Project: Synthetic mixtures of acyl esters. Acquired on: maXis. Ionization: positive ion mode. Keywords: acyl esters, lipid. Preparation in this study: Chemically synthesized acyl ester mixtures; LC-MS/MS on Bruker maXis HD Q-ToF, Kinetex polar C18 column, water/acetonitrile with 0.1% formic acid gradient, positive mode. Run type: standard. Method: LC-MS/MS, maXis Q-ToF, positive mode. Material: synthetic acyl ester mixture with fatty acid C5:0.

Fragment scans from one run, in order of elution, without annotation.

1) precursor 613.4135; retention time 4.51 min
vs (over 60%): 397.311. s (25 to 60%): 355.264, 398.315. m (5 to 25%): 213.164, 245.154, 319.243, 337.253, 338.257, 356.267, 415.322. w (up to 5%): 145.101, 147.118, 159.118, 161.133, 199.149, 211.149, 227.144, 227.180, 241.196, 246.157, 289.216, 399.318.

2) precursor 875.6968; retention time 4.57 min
vs (over 60%): 397.311. m (5 to 25%): 245.152, 245.230, 263.236, 281.247, 289.137, 303.157, 323.293, 337.252, 355.263, 369.279, 398.313, 399.323, 415.324, 416.321, 437.288, 459.273, 463.340, 464.336, 499.376, 522.378, 523.324.

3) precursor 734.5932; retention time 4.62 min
vs (over 60%): 378.298. s (25 to 60%): 379.286. m (5 to 25%): 380.287, 392.314. w (up to 5%): 393.316.

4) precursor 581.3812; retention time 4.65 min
vs (over 60%): 581.382. s (25 to 60%): 479.314. m (5 to 25%): 377.245, 378.250, 480.317. w (up to 5%): 356.267, 481.321.

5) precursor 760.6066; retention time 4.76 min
vs (over 60%): 378.299. s (25 to 60%): 405.298. m (5 to 25%): 379.302, 406.328, 407.332, 409.294. w (up to 5%): 304.264, 380.303.

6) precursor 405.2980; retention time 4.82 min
vs (over 60%): 405.297. s (25 to 60%): 304.262. m (5 to 25%): 303.230. w (up to 5%): 163.148, 183.064, 302.248, 305.264, 306.265, 365.274.

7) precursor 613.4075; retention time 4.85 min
vs (over 60%): 412.331, 613.399. m (5 to 25%): 159.115, 228.181, 320.247, 337.249, 338.255, 355.261, 397.311, 409.273, 411.326, 413.333, 414.335, 511.334. w (up to 5%): 161.130, 199.145, 227.147, 228.147, 284.300, 370.280, 431.339, 611.435.

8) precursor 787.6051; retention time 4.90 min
vs (over 60%): 405.297. s (25 to 60%): 406.327. m (5 to 25%): 221.175, 407.331. w (up to 5%): 250.178, 303.229, 321.227, 377.303, 409.290, 437.326, 451.301, 785.142.

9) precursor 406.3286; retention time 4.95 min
vs (over 60%): 406.331. m (5 to 25%): 153.128, 171.140. w (up to 5%): 153.026, 154.129, 247.233, 304.261, 339.223.

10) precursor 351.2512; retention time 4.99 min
vs (over 60%): 351.251. m (5 to 25%): 147.119, 161.133, 245.224, 298.351, 307.289. w (up to 5%): 263.237.

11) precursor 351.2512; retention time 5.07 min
vs (over 60%): 351.252. m (5 to 25%): 298.346.

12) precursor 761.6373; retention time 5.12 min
vs (over 60%): 392.314, 407.314. s (25 to 60%): 406.329, 437.287. m (5 to 25%): 371.297, 393.318, 408.318. w (up to 5%): 305.247, 355.261, 357.278, 359.294, 363.286, 379.276, 394.320, 397.313, 404.315, 405.298, 409.321, 423.309, 438.291, 759.498.

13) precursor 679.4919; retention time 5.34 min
vs (over 60%): 397.311. s (25 to 60%): 337.253, 355.263, 398.315. m (5 to 25%): 213.163, 245.154, 319.242, 338.255, 356.267, 399.317, 499.378, 539.409, 540.416. w (up to 5%): 159.117, 199.149, 227.143, 227.180, 229.160, 241.195, 246.158, 289.216, 415.320.

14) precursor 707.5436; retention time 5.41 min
vs (over 60%): 365.267. s (25 to 60%): 379.282. m (5 to 25%): 366.270, 380.285, 704.479, 705.478. w (up to 5%): 337.255, 367.272, 451.306, 704.590.

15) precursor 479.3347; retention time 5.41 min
vs (over 60%): 479.336. m (5 to 25%): 267.160, 281.175, 295.190, 309.205, 323.220, 359.295, 377.267. w (up to 5%): 149.135, 175.147, 177.164, 195.139, 268.162, 282.176, 296.193, 323.269, 337.240, 341.286, 360.299, 378.272, 381.281, 477.362.

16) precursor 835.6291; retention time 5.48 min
vs (over 60%): 465.320. s (25 to 60%): 466.324. m (5 to 25%): 467.327, 479.335. w (up to 5%): 351.252, 437.324, 480.339.

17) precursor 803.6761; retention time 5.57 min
vs (over 60%): 251.237. s (25 to 60%): 269.250, 355.262. m (5 to 25%): 149.133, 163.149, 213.186, 233.227, 234.227, 252.236, 270.252, 371.310, 406.330, 434.357, 437.323, 465.318, 465.358, 491.371, 525.395, 526.394, 800.535, 801.544, 801.641.

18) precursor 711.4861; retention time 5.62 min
vs (over 60%): 411.326. s (25 to 60%): 412.329. m (5 to 25%): 319.244, 337.253, 338.255, 355.263, 413.266, 515.338, 553.423, 611.428. w (up to 5%): 145.100, 211.150, 213.163, 227.144, 227.179, 229.159, 245.154, 303.232, 413.334, 429.336, 554.426, 612.431.

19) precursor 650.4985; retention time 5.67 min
vs (over 60%): 397.312, 411.326, 647.522. s (25 to 60%): 337.253, 339.272, 355.263, 398.314, 412.333, 648.523. m (5 to 25%): 149.134, 161.131, 245.155, 295.114, 312.327, 319.245, 338.260, 356.270, 357.279, 365.266, 369.277, 513.399, 553.385.

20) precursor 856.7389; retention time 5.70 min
vs (over 60%): 338.343. m (5 to 25%): 303.305, 321.316, 339.346, 357.280, 399.326. w (up to 5%): 149.133, 322.319, 340.349, 358.282, 400.330.

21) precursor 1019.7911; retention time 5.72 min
vs (over 60%): 399.326. s (25 to 60%): 357.280, 400.329. m (5 to 25%): 201.164, 339.268, 358.282. w (up to 5%): 161.133, 175.148, 181.123, 189.164, 215.179, 243.211, 317.248, 321.258, 340.274, 401.333, 647.522.

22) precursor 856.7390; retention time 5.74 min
vs (over 60%): 338.343. m (5 to 25%): 303.305, 321.316, 339.346, 357.279, 399.327. w (up to 5%): 149.133, 322.319, 340.349, 358.283, 400.330.

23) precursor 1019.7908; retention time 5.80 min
vs (over 60%): 521.382. s (25 to 60%): 241.217, 283.265, 522.386. m (5 to 25%): 205.195, 223.205, 237.222, 251.237, 255.233, 263.238, 265.250, 357.299, 399.326, 479.376, 493.350, 505.462, 523.388, 534.412, 537.380, 547.399, 551.392, 565.408.

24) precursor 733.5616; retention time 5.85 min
vs (over 60%): 595.472. s (25 to 60%): 263.237, 337.253, 596.474. m (5 to 25%): 147.116, 209.134, 213.164, 227.143, 227.180, 245.154, 245.226, 295.266, 319.244, 335.238, 338.255, 340.358, 355.264, 369.279, 419.315, 577.462, 578.466, 597.479.

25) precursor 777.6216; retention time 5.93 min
vs (over 60%): 407.314. s (25 to 60%): 408.317. m (5 to 25%): 393.298. w (up to 5%): 394.302, 409.320.

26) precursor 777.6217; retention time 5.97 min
vs (over 60%): 407.314. s (25 to 60%): 408.317. m (5 to 25%): 393.298. w (up to 5%): 394.302, 409.320.

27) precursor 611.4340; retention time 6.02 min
vs (over 60%): 413.342. s (25 to 60%): 414.346. m (5 to 25%): 147.115, 149.133, 161.133, 163.150, 175.148, 189.164, 201.165, 203.180, 215.179, 243.210, 247.243, 251.202, 265.254, 283.263, 321.257, 331.264, 339.270, 340.276, 357.279, 399.324.

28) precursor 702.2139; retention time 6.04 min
vs (over 60%): 299.063, 355.069, 379.283. s (25 to 60%): 223.064, 329.156, 355.264, 356.074, 359.032, 397.313. m (5 to 25%): 225.043, 281.049, 285.012, 297.083, 300.061, 337.252, 357.070, 369.280, 371.098, 393.296, 407.314, 585.482, 699.470.

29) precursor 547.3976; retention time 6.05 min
vs (over 60%): 413.343. s (25 to 60%): 545.403. m (5 to 25%): 147.114, 149.135, 161.133, 163.148, 175.150, 177.125, 187.147, 201.166, 215.178, 269.135, 321.258, 339.268, 357.283, 365.271, 379.287, 411.332, 414.347, 419.321, 446.361, 547.396.

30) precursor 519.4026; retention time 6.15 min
vs (over 60%): 299.062, 517.369. s (25 to 60%): 192.137, 225.041, 281.050, 309.207, 419.318, 519.405. m (5 to 25%): 167.055, 210.154, 323.221, 324.231, 337.238, 344.979, 351.248, 355.061, 420.313, 517.282.

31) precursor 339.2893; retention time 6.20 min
vs (over 60%): 298.312. m (5 to 25%): 299.314. w (up to 5%): 163.147, 219.209, 256.267, 280.299.

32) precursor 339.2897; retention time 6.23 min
vs (over 60%): 298.312. m (5 to 25%): 299.316. w (up to 5%): 149.133.

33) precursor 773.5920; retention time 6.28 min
vs (over 60%): 355.264. s (25 to 60%): 356.267. m (5 to 25%): 147.116, 245.154, 263.241, 282.279, 319.241, 337.255, 351.143, 351.180, 357.273, 373.280, 397.313, 447.344, 448.345, 770.531, 771.536. w (up to 5%): 149.132, 159.116, 349.162, 354.257, 635.501.

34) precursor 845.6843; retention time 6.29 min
vs (over 60%): 447.346. s (25 to 60%): 448.351. m (5 to 25%): 355.264, 421.329, 422.331. w (up to 5%): 345.282, 356.267, 357.277, 397.311, 435.346, 449.356, 843.402, 843.598, 844.074, 845.684.

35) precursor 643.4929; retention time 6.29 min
vs (over 60%): 337.254, 538.378, 640.450. s (25 to 60%): 149.135, 153.126, 181.085, 199.148, 227.144, 237.224, 251.241, 255.125, 319.243, 339.271, 355.261, 357.277, 365.264, 369.282, 370.279, 505.422, 609.488, 610.493, 641.456.

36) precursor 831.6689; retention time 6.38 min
vs (over 60%): 337.255, 355.071, 355.262. s (25 to 60%): 239.096, 299.061, 338.258, 356.071, 447.344, 507.364, 595.470, 608.501, 609.500, 831.667. m (5 to 25%): 167.055, 221.086, 225.043, 319.244, 356.271, 415.039, 429.087, 508.375, 829.571.

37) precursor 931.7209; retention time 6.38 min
vs (over 60%): 507.366. s (25 to 60%): 508.372. m (5 to 25%): 355.262, 435.343, 447.345, 521.383, 522.385. w (up to 5%): 436.352, 448.356, 509.374, 929.618.

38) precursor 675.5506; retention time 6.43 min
vs (over 60%): 675.551. m (5 to 25%): 201.166, 321.258, 337.253, 339.268, 340.357, 357.280, 555.442. w (up to 5%): 149.131, 161.132, 163.149, 167.145, 175.149, 181.159, 189.165, 215.179, 340.272, 355.263, 397.316, 463.379, 556.444, 673.518.

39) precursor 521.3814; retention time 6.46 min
vs (over 60%): 521.383. m (5 to 25%): 153.128, 299.062, 351.251, 519.402. w (up to 5%): 149.044, 150.045, 167.056, 171.137, 223.065, 225.042, 239.095, 281.049, 300.061, 301.062, 321.242, 344.978, 352.247, 359.029, 361.030, 391.286, 518.377.

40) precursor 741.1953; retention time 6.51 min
vs (over 60%): 299.062. s (25 to 60%): 149.045, 167.056, 239.096, 281.052, 300.063, 359.029, 415.038. m (5 to 25%): 147.066, 221.085, 225.043, 282.052, 285.010, 301.061, 326.966, 341.019, 344.977, 355.070, 360.030, 361.027, 416.038, 429.089.

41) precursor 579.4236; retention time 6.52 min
vs (over 60%): 579.422. s (25 to 60%): 269.137, 447.344. m (5 to 25%): 155.068, 448.346, 576.459, 577.467. w (up to 5%): 149.046, 167.053, 263.237, 265.255, 268.266, 270.139, 281.049, 286.272, 326.336, 365.269, 399.323, 449.356, 474.391, 537.378, 577.397.

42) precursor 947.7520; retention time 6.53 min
vs (over 60%): 507.366. s (25 to 60%): 508.369. m (5 to 25%): 355.266, 356.267, 357.278, 461.358, 509.369, 521.381, 522.384, 535.390, 547.430, 548.434, 549.450. w (up to 5%): 299.066, 355.073, 358.301, 373.317, 419.305, 536.421, 550.448, 563.416, 945.681.

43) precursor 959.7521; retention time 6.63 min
vs (over 60%): 449.360, 535.397. s (25 to 60%): 536.400. m (5 to 25%): 450.363. w (up to 5%): 351.252, 537.403.

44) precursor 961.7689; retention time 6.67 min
vs (over 60%): 449.361, 535.397. s (25 to 60%): 536.401. m (5 to 25%): 450.365, 537.403. w (up to 5%): 351.254.

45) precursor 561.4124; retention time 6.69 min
vs (over 60%): 561.412. s (25 to 60%): 459.344. m (5 to 25%): 265.253, 405.299, 460.374, 461.370. w (up to 5%): 153.125, 163.148, 177.163, 181.158, 239.123, 247.244, 267.158, 295.191, 309.207, 321.240, 379.281, 428.387, 429.391, 559.322, 559.389, 559.425.

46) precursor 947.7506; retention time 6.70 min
vs (over 60%): 521.383. s (25 to 60%): 535.398. m (5 to 25%): 449.364, 522.386, 523.389, 536.398, 549.404, 945.730. w (up to 5%): 181.160, 355.071, 357.282, 419.176, 419.322, 420.322, 421.185, 423.194, 507.400, 519.420, 550.417, 693.590, 694.595.

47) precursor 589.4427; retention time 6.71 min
vs (over 60%): 587.502. s (25 to 60%): 269.136, 461.360. m (5 to 25%): 149.130, 153.129, 213.191, 237.219, 488.405, 489.412. w (up to 5%): 177.166, 195.172, 219.210, 223.066, 233.226, 238.231, 239.092, 251.236, 269.246, 285.009, 307.186, 423.309, 433.331.

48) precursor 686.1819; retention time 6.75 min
vs (over 60%): 223.065, 299.063, 355.070. s (25 to 60%): 225.044, 281.051, 356.070. m (5 to 25%): 207.033, 224.065, 226.045, 267.001, 285.011, 297.082, 300.062, 301.059, 357.069, 359.031, 371.101, 372.103, 379.282, 429.088, 430.088, 683.505.

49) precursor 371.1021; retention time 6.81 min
vs (over 60%): 267.000, 285.011. s (25 to 60%): 268.981, 299.062. m (5 to 25%): 149.046, 167.056, 225.042, 250.967, 267.999, 269.978, 270.974, 281.054, 283.030, 286.011, 287.005, 300.061, 301.061, 326.343, 327.343, 355.071, 368.389, 369.392.

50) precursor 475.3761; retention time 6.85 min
vs (over 60%): 473.345. m (5 to 25%): 475.373.

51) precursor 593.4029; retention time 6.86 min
vs (over 60%): 309.205, 591.461. m (5 to 25%): 149.045, 167.055, 195.175, 212.202, 221.088, 239.098, 240.233, 247.242, 254.249, 265.257, 281.053, 299.062, 310.208, 344.976, 355.070, 489.398, 493.386, 590.481. w (up to 5%): 230.211, 415.040.

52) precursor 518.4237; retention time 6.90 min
vs (over 60%): 299.062, 351.250, 356.353. s (25 to 60%): 167.053, 223.064, 225.042. m (5 to 25%): 149.045, 193.122, 357.359.

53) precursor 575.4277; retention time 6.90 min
vs (over 60%): 575.425. s (25 to 60%): 473.360. m (5 to 25%): 281.173, 474.366. w (up to 5%): 177.166, 239.125, 251.160, 267.156, 282.177, 309.203, 323.257, 405.297, 406.303, 475.364, 531.492, 573.444.

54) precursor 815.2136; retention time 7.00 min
vs (over 60%): 299.062, 355.071. s (25 to 60%): 221.083, 225.043, 239.096, 281.051, 356.072, 359.027. m (5 to 25%): 149.045, 167.055, 240.095, 285.011, 300.063, 301.061, 344.980, 357.067, 360.033, 415.037, 416.038, 429.091, 811.568, 812.560.

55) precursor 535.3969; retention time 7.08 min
vs (over 60%): 535.398. m (5 to 25%): 281.052, 299.064, 351.249, 415.036. w (up to 5%): 147.065, 149.048, 167.058, 225.041, 239.095, 267.191, 300.067, 301.059, 326.968, 344.978, 346.987, 352.251, 416.037, 532.390, 533.359.

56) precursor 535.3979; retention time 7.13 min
vs (over 60%): 299.062, 535.398. s (25 to 60%): 149.045, 281.052. m (5 to 25%): 147.066, 167.056, 221.084, 223.064, 225.045, 239.096, 282.053, 283.050, 300.064, 301.060, 326.964, 344.977, 345.976, 351.250, 359.028, 415.037, 416.041, 532.390.

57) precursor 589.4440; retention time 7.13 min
vs (over 60%): 589.442. s (25 to 60%): 487.375. m (5 to 25%): 245.227, 263.236, 295.188, 405.298, 488.380. w (up to 5%): 147.118, 149.137, 151.111, 153.129, 161.133, 163.145, 175.148, 181.159, 195.174, 237.221, 265.252, 281.174, 296.190, 310.311, 475.371.

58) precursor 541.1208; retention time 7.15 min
vs (over 60%): 541.122. m (5 to 25%): 149.133, 300.066, 301.057. w (up to 5%): 163.151, 167.058, 171.134, 181.151, 185.131, 195.174, 219.210, 224.099, 237.219, 283.052, 416.029, 417.039, 538.456.

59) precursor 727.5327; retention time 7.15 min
vs (over 60%): 727.533. m (5 to 25%): 393.299. w (up to 5%): 177.165, 181.165, 195.176, 237.219, 239.095, 254.249, 299.060, 359.031, 394.302, 397.270, 407.308, 415.032, 418.995, 489.055, 499.340, 613.516, 614.519, 724.544, 725.530, 725.591.

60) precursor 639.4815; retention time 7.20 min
vs (over 60%): 636.456, 639.482. s (25 to 60%): 307.189, 308.192, 466.322, 637.461. m (5 to 25%): 167.142, 181.157, 254.242, 272.257, 350.342, 355.264, 503.443, 635.453, 636.560, 637.562.

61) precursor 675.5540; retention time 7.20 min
vs (over 60%): 675.554. w (up to 5%): 153.125, 309.208, 351.256, 353.196, 379.283, 391.278, 406.297, 407.319, 408.317, 465.324, 479.335, 493.346, 507.370, 559.474, 574.491, 575.429, 587.503, 620.260, 622.258, 672.542, 673.496.

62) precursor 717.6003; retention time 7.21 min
vs (over 60%): 717.601. s (25 to 60%): 715.583. m (5 to 25%): 379.281, 393.300, 394.301, 421.331, 601.514, 715.512. w (up to 5%): 153.125, 345.280, 380.283, 407.316, 449.360, 599.503, 602.521, 603.520, 613.442, 613.518, 614.522, 615.468, 619.457, 629.546.

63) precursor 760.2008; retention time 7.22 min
vs (over 60%): 223.064, 355.071. s (25 to 60%): 225.044, 299.062, 356.071, 371.101. m (5 to 25%): 224.066, 267.000, 281.051, 285.011, 297.084, 300.063, 301.061, 341.019, 357.069, 359.029, 360.031, 372.103, 373.096, 429.088, 430.088, 756.532.
